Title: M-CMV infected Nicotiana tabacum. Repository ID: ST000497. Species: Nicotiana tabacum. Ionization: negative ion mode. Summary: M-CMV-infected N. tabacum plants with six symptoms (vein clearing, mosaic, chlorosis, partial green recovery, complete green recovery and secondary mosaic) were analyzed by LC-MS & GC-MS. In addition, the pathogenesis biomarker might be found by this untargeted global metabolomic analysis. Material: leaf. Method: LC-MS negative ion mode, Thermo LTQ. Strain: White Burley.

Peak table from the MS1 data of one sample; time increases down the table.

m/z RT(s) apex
898.7 340 1.4e3
771.3 340 1.3e3
895.5 340 1.3e3
292.6 340 1.2e3
995.6 340 1.0e3
397.4 340 3.2e3
553.6 340 2.7e3
291.4 340 2.2e3
965.4 340 1.5e3
851.7 340 1.4e3
587.6 340 1.1e3
583.5 340 9.9e2
698.7 341 2.2e3
921.5 341 2.1e3
679.6 341 2.0e3
313.6 341 1.9e3
116.1 341 1.4e3
483.5 341 1.4e3
153.1 341 1.4e3
897.3 341 1.1e3
859.1 341 4.8e3
963.5 341 3.4e3
688.9 341 2.1e3
966.4 341 1.8e3
819.8 341 1.8e3
756.5 341 1.7e3
730.7 341 1.6e3
453.4 341 1.3e3
512.6 342 3.8e3
739.7 342 3.2e3
399.1 342 2.7e3
845.8 342 2.4e3
355.5 342 2.3e3
970.6 342 1.5e3
391.5 342 1.5e3
827.7 342 1.4e3
524.5 342 1.4e3
700.7 342 1.4e3
555.5 342 1.3e3
189.2 342 1.3e3
643.7 342 1.1e3
752.7 342 3.1e3
885.6 342 2.8e3
855.7 342 1.8e3
298.5 342 1.5e3
707.7 342 1.3e3
141.1 342 1.2e3
860.7 342 4.4e3
914.7 342 4.0e3
889.5 342 2.0e3
449.5 342 1.5e3
706.7 342 1.4e3
377.3 342 1.3e3
415.3 343 4.4e3
856.2 343 3.4e3
411.3 343 3.0e3
627.4 343 2.4e3
420.4 343 2.1e3
985.2 343 1.7e3
838.5 343 1.6e3
979.6 343 1.3e3
232.2 343 1.2e3
768.8 343 9.2e2
877.6 343 3.9e3
264.3 343 3.7e3
870.7 343 3.4e3
912.6 343 3.2e3
813.6 343 2.4e3
884.8 343 2.3e3
175.1 343 2.3e3
987.1 343 2.1e3
239.2 343 2.1e3
972.6 343 1.7e3
918.6 343 1.6e3
462.5 343 1.4e3
563.7 343 1.4e3
976.0 343 1.4e3
879.4 343 1.1e3
98.0 343 1.1e3
977.9 343 1.0e3
443.5 344 4.8e3
633.8 344 4.4e3
836.1 344 3.2e3
945.4 344 3.1e3
695.5 344 3.0e3
657.7 344 2.6e3
693.7 344 2.1e3
200.2 344 1.7e3
139.1 344 1.2e3
162.1 344 1.0e3
667.6 344 4.7e3
887.5 344 3.5e3
649.0 344 3.4e3
836.7 344 2.7e3
883.5 344 2.0e3
434.6 344 1.9e3
656.6 344 1.2e3
387.5 345 4.7e3
696.9 345 4.5e3
593.5 345 3.3e3
